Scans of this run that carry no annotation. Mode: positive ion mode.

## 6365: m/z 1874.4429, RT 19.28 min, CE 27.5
strong (>30%): 923.7124 924.7214 973.7289 974.7321
medium (5-30%): 351.2311 573.4954 595.4766 619.4684 643.4737 645.4861 669.4901 670.4885 671.5055 693.4918

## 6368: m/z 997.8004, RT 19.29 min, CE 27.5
strong (>30%): 79.0547 81.0702 91.9520 93.0703 95.0860 105.0702 109.1024 125.9620 184.0740 210.9936 319.3742 354.0632 603.2456 778.8492

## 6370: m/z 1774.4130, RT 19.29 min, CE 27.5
strong (>30%): 873.6951 923.7178 924.7131
medium (5-30%): 153.1656 228.5896 262.2267 262.6538 573.4930 595.4763 619.4732 643.4772 874.7039 916.8547 950.7236

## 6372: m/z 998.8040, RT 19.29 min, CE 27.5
strong (>30%): 91.9512 184.0739 229.9720 255.0269 443.7192

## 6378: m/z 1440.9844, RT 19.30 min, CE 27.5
strong (>30%): 106.8866 121.1015 190.9983 207.8808 352.2263 411.3793 532.1245 573.4854

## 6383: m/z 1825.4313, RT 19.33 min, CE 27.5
strong (>30%): 923.7136 924.7197
medium (5-30%): 351.2310 595.4787 619.4759 621.4896 643.4733 645.4863 647.5063 669.4928 873.6986 947.7230 973.7285 974.7394

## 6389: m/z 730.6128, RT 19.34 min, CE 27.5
strong (>30%): 91.9491 91.9556
medium (5-30%): 63.8934 132.1736 373.4608 467.5608

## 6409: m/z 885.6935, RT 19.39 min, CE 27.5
strong (>30%): 91.9514 184.0734 241.9849 885.6870
medium (5-30%): 171.1161

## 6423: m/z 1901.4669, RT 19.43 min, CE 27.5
strong (>30%): 590.5810 949.7306 950.7358 973.7362 974.7379 975.7498 1025.7476
medium (5-30%): 154.9024 247.0218 492.0027 621.4903 701.3217 806.6097

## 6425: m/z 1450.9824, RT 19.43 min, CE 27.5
strong (>30%): 227.8953 599.5032 600.5093 1225.7136

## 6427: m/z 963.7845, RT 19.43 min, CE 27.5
strong (>30%): 91.9475 91.9538 240.0970 769.5258
medium (5-30%): 131.0869 214.1630 281.3404

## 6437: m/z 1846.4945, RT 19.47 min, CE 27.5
strong (>30%): 146.3715 193.3763 198.5076 251.8468 300.1920 536.8024 1106.1914

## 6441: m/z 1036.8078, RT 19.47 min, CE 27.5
strong (>30%): 91.9497 525.5027 627.3802
medium (5-30%): 84.0052 270.3362 287.8104 459.9729 938.7224 949.7335

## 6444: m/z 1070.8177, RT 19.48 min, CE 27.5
strong (>30%): 91.9535 184.0744
medium (5-30%): 91.0542 301.9816 681.4919

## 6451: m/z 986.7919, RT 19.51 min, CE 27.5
strong (>30%): 91.9506
medium (5-30%): 76.3395 102.7449 195.2839 254.1140 888.9830

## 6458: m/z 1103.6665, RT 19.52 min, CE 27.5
strong (>30%): 90.9771 91.9502 158.9651
medium (5-30%): 99.8904 123.8748 226.9524 278.9635 308.1929 332.4083 364.7820 638.1637 704.8907

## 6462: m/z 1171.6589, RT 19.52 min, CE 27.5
strong (>30%): 91.9513 158.9651 226.9516 1037.4105
medium (5-30%): 253.2319 412.8154 926.5101

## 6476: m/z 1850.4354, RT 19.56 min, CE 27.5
strong (>30%): 645.4903 671.5069 923.7148 949.7299 973.7362 999.7518
medium (5-30%): 189.6494 222.6267 349.6275 413.6459 599.5153 819.5572 1190.6643 1832.1389

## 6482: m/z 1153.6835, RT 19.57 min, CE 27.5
strong (>30%): 90.9770 91.9498 158.9650 226.9530
medium (5-30%): 226.2692 284.3095 455.8361 468.5494

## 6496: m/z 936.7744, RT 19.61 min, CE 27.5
strong (>30%): 91.9507
medium (5-30%): 73.9754 88.8654 228.1795 302.2020

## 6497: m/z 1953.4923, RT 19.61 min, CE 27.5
strong (>30%): 532.5316 569.7072 649.5287 671.5046 973.7412 975.7486 999.7432 1219.1455 1255.0182
medium (5-30%): 159.6220 168.6089 186.7202 212.6027 330.4517

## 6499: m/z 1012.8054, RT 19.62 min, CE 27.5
strong (>30%): 91.9519
medium (5-30%): 376.7801 395.4220 601.8189

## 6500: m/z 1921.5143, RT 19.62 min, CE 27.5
strong (>30%): 146.8196 165.7366 171.3261 177.6745 193.0285 202.2458 230.5601 266.4158 334.8420 482.9062 534.1338 728.2138

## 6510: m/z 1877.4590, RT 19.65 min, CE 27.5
strong (>30%): 319.7364 369.6986 623.5092 645.4904 748.1871 925.7307 926.7336 973.7365 974.7330
medium (5-30%): 140.6329

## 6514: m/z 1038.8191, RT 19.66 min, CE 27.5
strong (>30%): 91.9509
medium (5-30%): 92.9432 135.0033 467.3550 814.5792

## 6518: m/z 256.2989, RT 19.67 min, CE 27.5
strong (>30%): 256.3007
weak (<5%): 55.0520 60.0812 91.9483 91.9543 96.9665

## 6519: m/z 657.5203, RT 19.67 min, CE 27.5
strong (>30%): 289.1782 657.5208
medium (5-30%): 91.9511 133.9579 286.2793 346.0727 561.1829 648.3858

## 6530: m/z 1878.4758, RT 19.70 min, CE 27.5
strong (>30%): 645.4896 925.7288 975.7451 976.7485
medium (5-30%): 337.2746 621.4876 623.5029 646.4929 647.5059 669.4879 671.5086 672.5189 695.5031 926.7366

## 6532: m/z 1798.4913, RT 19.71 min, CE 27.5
strong (>30%): 211.5683 239.0872 249.8158 259.4482 337.5307 432.7986 599.5042 709.0710 1058.1227 1164.9728
medium (5-30%): 133.9516 166.3269

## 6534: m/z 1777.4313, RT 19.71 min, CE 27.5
strong (>30%): 157.5037 218.5047 281.5883 415.8659 767.9493 873.6988 874.6891 925.7278 926.7365 1590.8461 1727.6489
medium (5-30%): 156.4040 184.5341 253.5378

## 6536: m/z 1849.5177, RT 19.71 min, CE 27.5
strong (>30%): 133.1013 143.1676 167.6154 169.8295 170.5016 231.8895 289.5752 337.2794 419.7362 599.5084 891.4297

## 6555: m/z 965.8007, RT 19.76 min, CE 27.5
strong (>30%): 91.9501
medium (5-30%): 72.9286 121.1021 280.0215 299.3354 331.2321 382.9535 576.4994 584.7548 782.7478

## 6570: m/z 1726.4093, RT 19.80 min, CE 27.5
strong (>30%): 573.4956 574.4949 849.6982 899.7113
medium (5-30%): 123.5195 131.0302 142.8937 306.4456 323.6842 575.5074 599.5026 1012.8422 1133.1791

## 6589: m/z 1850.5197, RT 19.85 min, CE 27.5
strong (>30%): 339.2899 599.5038 649.5239
medium (5-30%): 131.0861 133.1012 135.1167 145.1008 203.1794 410.4699 600.5077 625.5296 650.5282 886.8807 902.7365

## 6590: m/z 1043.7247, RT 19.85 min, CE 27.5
strong (>30%): 91.9487 647.4980 975.7405
medium (5-30%): 91.9547 99.1156 138.0813 296.3174

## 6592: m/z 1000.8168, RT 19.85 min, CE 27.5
strong (>30%): 91.9501
medium (5-30%): 154.9170 184.7750 191.1860 197.0743 272.8462 429.2769 454.1094 637.4964 708.2732

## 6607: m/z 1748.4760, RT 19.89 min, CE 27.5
strong (>30%): 145.1905 191.7795 209.8227 325.5088 425.1896 486.4601 538.2954 548.1472 573.4907 599.5090 724.4077 953.2648 1125.6667 1670.5038

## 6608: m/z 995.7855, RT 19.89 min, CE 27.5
strong (>30%): 81.0704 91.0546 91.9489 91.9550 105.0698 184.0732 228.2311 429.5074 547.0600 813.4124

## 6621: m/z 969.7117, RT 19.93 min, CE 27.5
strong (>30%): 621.4892 901.7280
medium (5-30%): 81.0704 91.9536 599.5037
weak (<5%): 95.0862

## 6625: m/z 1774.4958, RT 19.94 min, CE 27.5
strong (>30%): 549.4875 599.5065
medium (5-30%): 123.1169 133.1008 135.1171 145.1018 263.2376 550.4957 573.4896 575.5068 600.5120 601.5208 621.4828 704.5712

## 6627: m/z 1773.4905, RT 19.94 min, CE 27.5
strong (>30%): 549.4905 575.5081 599.5046
medium (5-30%): 123.1168 155.1794 163.7148 203.8829 215.1813 263.2380 347.7125 467.1745 573.4891 621.4852 763.4941

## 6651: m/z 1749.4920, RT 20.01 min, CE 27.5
strong (>30%): 573.4916 575.5046 597.4904 599.5053
medium (5-30%): 121.1016 135.1164 261.2220 263.2375 337.2742 574.4949 576.5115 598.4955 600.5081 601.5206

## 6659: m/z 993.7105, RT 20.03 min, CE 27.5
strong (>30%): 925.7308
medium (5-30%): 91.9508 334.2350 351.2314 373.8996 508.1579 575.5007 597.4868 645.4894 669.4875 686.2502
weak (<5%): 102.8587 124.9254

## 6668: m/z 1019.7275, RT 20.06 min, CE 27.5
strong (>30%): 951.7460
medium (5-30%): 91.9486 91.9552 95.0861 261.8509 601.5245 623.5017 647.5030 649.5175 669.4810 671.5007
weak (<5%): 105.8471 367.8102 463.0939

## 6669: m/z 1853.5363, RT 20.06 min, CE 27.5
strong (>30%): 135.1168 203.1802 263.2371 340.2917 575.5071 576.5134 601.5197 602.5257 625.5235 647.5054 925.7373 974.8957 1083.6553 1701.1948

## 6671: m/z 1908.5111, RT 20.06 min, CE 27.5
strong (>30%): 782.0872 951.7471 952.7492 977.7562 978.7617 1003.7820 1450.3085 1498.3699

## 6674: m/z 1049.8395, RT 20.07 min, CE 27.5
strong (>30%): 184.0740
medium (5-30%): 86.0969 91.9541
weak (<5%): 125.0005 264.2691

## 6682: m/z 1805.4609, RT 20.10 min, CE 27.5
strong (>30%): 669.4861 875.7125 901.7298 925.7292 926.7322 951.7447 952.7466
medium (5-30%): 351.2306 575.5084 597.4879 623.5009 647.5053 876.7146 902.7341

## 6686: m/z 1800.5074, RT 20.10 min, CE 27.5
strong (>30%): 575.5045 599.5055 601.5193
medium (5-30%): 133.1012 135.1169 263.2383 269.4484 339.2916 576.5073 597.4901 602.5266 647.5094 928.7945 1115.4994

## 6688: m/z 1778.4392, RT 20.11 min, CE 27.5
strong (>30%): 875.7137 925.7272
medium (5-30%): 351.2310 575.5076 597.4911 619.4716 645.4903 669.4925
weak (<5%): 284.0153 599.5040 601.5173 828.9929 926.7370 1186.9813

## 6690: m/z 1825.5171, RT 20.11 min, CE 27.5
strong (>30%): 575.5027 576.5099 601.5219 647.5074
medium (5-30%): 131.0852 133.1011 149.1330 203.1795 313.2740 339.2893 599.5042 623.5021 625.5228 1295.0210

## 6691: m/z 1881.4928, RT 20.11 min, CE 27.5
strong (>30%): 951.7421 952.7507 977.7624
medium (5-30%): 351.2297 623.5052 647.5079 649.5194 669.4890 670.4958 671.5043 925.7332 926.7375 951.9203 978.7599

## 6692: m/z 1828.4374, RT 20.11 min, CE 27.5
strong (>30%): 925.7300
medium (5-30%): 575.5070 576.5115 577.5060 597.4843 599.5076 601.5191 602.5237 645.4904 647.5037 669.4896 744.0233 1028.5520 1756.2727

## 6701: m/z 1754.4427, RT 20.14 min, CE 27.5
strong (>30%): 875.7105 876.7198 901.7286 902.7325
medium (5-30%): 301.9186 597.4942 619.4724 683.1067 927.7347 982.0806 1137.3835 1303.9161 1308.7715 1317.9835

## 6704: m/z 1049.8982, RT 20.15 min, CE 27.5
strong (>30%): 184.0739
medium (5-30%): 86.0966
weak (<5%): 91.9527 125.0003

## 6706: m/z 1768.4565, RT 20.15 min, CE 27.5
strong (>30%): 863.7180 901.7305 927.7414
medium (5-30%): 185.6822 270.8892 623.5042 645.5007 1273.7681

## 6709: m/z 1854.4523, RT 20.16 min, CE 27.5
strong (>30%): 337.2776 599.5125 601.5275 602.5296 651.5345 925.7335 951.7501 986.9662
medium (5-30%): 131.0863 131.6035 133.1012 135.1177 203.1801

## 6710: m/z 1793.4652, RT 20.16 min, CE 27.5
strong (>30%): 141.7325 277.0002 333.6633 607.7949 796.6809 951.7565 1497.5333

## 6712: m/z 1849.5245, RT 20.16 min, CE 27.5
strong (>30%): 177.9655 209.5246 246.1815 347.5112 383.8513 575.5034 1171.1617

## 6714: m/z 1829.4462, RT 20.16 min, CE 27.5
strong (>30%): 601.5200 602.5246
medium (5-30%): 133.1011 135.1168 161.1326 203.1801 263.2379 269.2270 287.2387 337.2744 339.2910 623.5036 625.5221 626.5214

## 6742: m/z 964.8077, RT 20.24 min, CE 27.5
strong (>30%): 91.9487 91.9549 149.9834 211.8070 319.2928 636.6316

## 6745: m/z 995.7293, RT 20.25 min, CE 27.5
strong (>30%): 927.7441
medium (5-30%): 91.9485 91.9545 103.0823 623.5007 645.4890 647.4972 927.5607
weak (<5%): 339.2923 419.9607 479.3804 601.5181

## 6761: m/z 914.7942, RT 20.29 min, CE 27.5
strong (>30%): 91.9532 264.2685
medium (5-30%): 79.9111 94.9452 119.0704 124.0242 180.8333 264.2452 402.6669 611.9147 709.4252 768.7733

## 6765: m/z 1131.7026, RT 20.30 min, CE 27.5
strong (>30%): 90.9769 91.9545 158.9653 226.9521
medium (5-30%): 91.9483 657.8853 897.1371 915.8813 927.7444 1010.3127 1036.9594

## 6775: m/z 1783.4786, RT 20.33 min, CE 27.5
strong (>30%): 601.5200 602.5229 645.4874 877.7300 901.7283 902.7331 903.7426 904.7482 927.7449 928.7455 953.7587
medium (5-30%): 600.5097 603.5278 623.5029

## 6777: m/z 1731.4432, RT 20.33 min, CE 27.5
strong (>30%): 575.5046 576.5052 600.5078 601.5173 602.5247 603.5297 851.7124 901.7296 902.7322
medium (5-30%): 573.4914 574.4954 577.5134 597.4877 599.5064

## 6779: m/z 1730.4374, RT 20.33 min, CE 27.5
strong (>30%): 573.4890 574.4931 575.5043 576.5084 577.5146 599.5059 600.5081 601.5193 602.5244 603.5307 901.7303
medium (5-30%): 263.2381 549.4899 550.4935

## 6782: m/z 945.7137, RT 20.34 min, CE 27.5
strong (>30%): 877.7294
medium (5-30%): 91.9523 95.0858 575.5050 595.4628 597.4857 621.4848
weak (<5%): 76.9453 278.9539 300.0595 408.3026 680.7495 873.3735 895.8098

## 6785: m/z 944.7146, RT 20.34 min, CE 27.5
strong (>30%): 91.9476 91.9539 639.4461
medium (5-30%): 69.0702 108.9741

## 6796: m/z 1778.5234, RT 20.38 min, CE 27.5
strong (>30%): 575.5050 576.5073 599.5042 601.5219
medium (5-30%): 123.1166 263.2378 337.2750 339.2909 577.5221 600.5109 602.5255 603.5370 625.5244 649.5239

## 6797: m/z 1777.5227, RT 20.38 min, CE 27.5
strong (>30%): 575.5059 599.5041 601.5186
medium (5-30%): 123.1170 133.1011 203.1799 263.2375 313.2748 337.2741 339.2913 577.5244 603.5359 625.5222 649.5268

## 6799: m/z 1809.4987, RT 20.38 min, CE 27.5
strong (>30%): 877.7278 903.7440 927.7419 928.7495 953.7601 954.7629
medium (5-30%): 575.5062 597.4891 601.5255 623.5093 647.5047 671.5045 878.7324 904.7535

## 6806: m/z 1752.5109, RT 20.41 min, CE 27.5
strong (>30%): 575.5045 599.5066 601.5197
medium (5-30%): 121.1010 123.1168 263.2375 275.8239 283.3850 313.2748 329.8562 337.2733 576.5098 577.5197 1025.0516

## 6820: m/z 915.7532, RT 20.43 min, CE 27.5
strong (>30%): 91.9476 91.9539 264.2699 915.7429
medium (5-30%): 78.0864 107.0431 127.9220 161.8946 709.8016 793.0438

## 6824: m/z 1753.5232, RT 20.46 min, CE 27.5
strong (>30%): 575.5052 599.5055 600.5088 601.5209 602.5245
medium (5-30%): 121.1016 123.1172 135.1172 149.1329 263.2377 265.2536 573.4904 576.5084 577.5193

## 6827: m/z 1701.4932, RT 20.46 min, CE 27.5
strong (>30%): 573.4894 575.5051 576.5115 599.5053
medium (5-30%): 123.1172 135.1174 261.2231 263.2385 549.4945 551.5046 574.4899 577.5246 600.5101 601.5206

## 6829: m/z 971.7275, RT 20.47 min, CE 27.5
strong (>30%): 91.9523 903.7434
medium (5-30%): 599.5032 601.5157 621.4831 623.5008 903.5751
weak (<5%): 81.0701 95.0857 160.8358 182.8653 564.0602 691.6567

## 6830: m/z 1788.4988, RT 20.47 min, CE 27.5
strong (>30%): 903.7493 904.7449 905.7496 906.7483
medium (5-30%): 601.5162 622.4902 623.5068 624.5060 878.7465 879.7305 880.7378 929.7578 930.7665 931.7692

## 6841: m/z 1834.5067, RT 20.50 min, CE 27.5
strong (>30%): 903.7441 927.7442 928.7472 929.7560 953.7598 954.7637
medium (5-30%): 351.2311 625.5192 649.5236 671.5044 672.5089 904.7336 930.7723 979.7787

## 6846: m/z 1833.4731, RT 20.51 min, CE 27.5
strong (>30%): 927.7438 928.7429
medium (5-30%): 351.2310 577.5214 599.5056 601.5208 602.5247 603.5346 604.5430 628.5344 645.4892 649.5270 671.5032 672.5142

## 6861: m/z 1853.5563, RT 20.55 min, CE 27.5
strong (>30%): 130.6582 138.2870 250.7598 390.3742 577.5201 603.5393 786.7474 929.7523 1441.7567

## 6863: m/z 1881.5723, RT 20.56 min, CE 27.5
strong (>30%): 173.1332 194.7016 603.5378 629.5610 651.5368 1048.7715 1071.4745 1307.5515 1310.7705 1423.3441
medium (5-30%): 148.8279 180.1578 182.5180 260.4790

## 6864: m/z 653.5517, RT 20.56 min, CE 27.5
strong (>30%): 67.0546 69.0702 81.0701 83.0858 91.0545 91.9514 93.0703 95.0860 107.0859 109.1017 119.0857 121.1017 135.1173 653.5444

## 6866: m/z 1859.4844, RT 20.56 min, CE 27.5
strong (>30%): 601.5270 927.7463 953.7591 954.7664
medium (5-30%): 133.1012 351.2311 599.5039 602.5243 603.5359 604.5480 625.5192 653.5559 671.5069 928.7485

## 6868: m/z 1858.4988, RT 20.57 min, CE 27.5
strong (>30%): 339.2903 601.5222 603.5367 604.5433 627.5369 651.5377 652.5400 653.5538 927.7500 953.7669
medium (5-30%): 135.1167 577.5165 602.5236 628.5388

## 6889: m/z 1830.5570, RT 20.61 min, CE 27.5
strong (>30%): 577.5205 603.5369
medium (5-30%): 135.1174 203.1797 247.2440 313.2784 339.2911 341.3089 395.4757 578.5246 604.5404 625.5255 647.5223 649.5248

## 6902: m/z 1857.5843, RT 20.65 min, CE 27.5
strong (>30%): 339.2922 575.5078 577.5202 601.5220 603.5379 625.5246 651.5386 677.5467
medium (5-30%): 131.0856 135.1165 189.1637 203.1785 265.2538 281.6570

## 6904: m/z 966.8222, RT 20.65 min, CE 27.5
strong (>30%): 91.9485 91.9544 104.8862 128.1353 484.3188 513.6993

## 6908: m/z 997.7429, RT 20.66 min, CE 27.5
strong (>30%): 929.7620
medium (5-30%): 91.9472 91.9528 100.0078 173.0751 190.1107 197.0106 219.1283 233.7591 647.4982 671.2305 751.5549

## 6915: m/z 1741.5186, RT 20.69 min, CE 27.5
strong (>30%): 929.7603
medium (5-30%): 625.5202 647.5029 834.7556 930.7606
weak (<5%): 603.5361 645.4826

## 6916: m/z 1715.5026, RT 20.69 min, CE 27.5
strong (>30%): 903.7446
medium (5-30%): 570.5510 571.5524 577.5168 599.5025 601.5205 602.5237 603.5309 604.5401 621.4893 647.5034 834.7576 904.7487
weak (<5%): 835.7664

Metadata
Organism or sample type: Mus musculus
Mass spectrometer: Thermo Q Exactive Orbitrap
Treatment: dimethyl fumarate
Medium: control diet
Material: blood plasma
Run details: diet: ctrl; sample source: Plasma; chromatography: Reversed phase; Thermo Acclaim C30 (150 x 2.1mm,3um)
Data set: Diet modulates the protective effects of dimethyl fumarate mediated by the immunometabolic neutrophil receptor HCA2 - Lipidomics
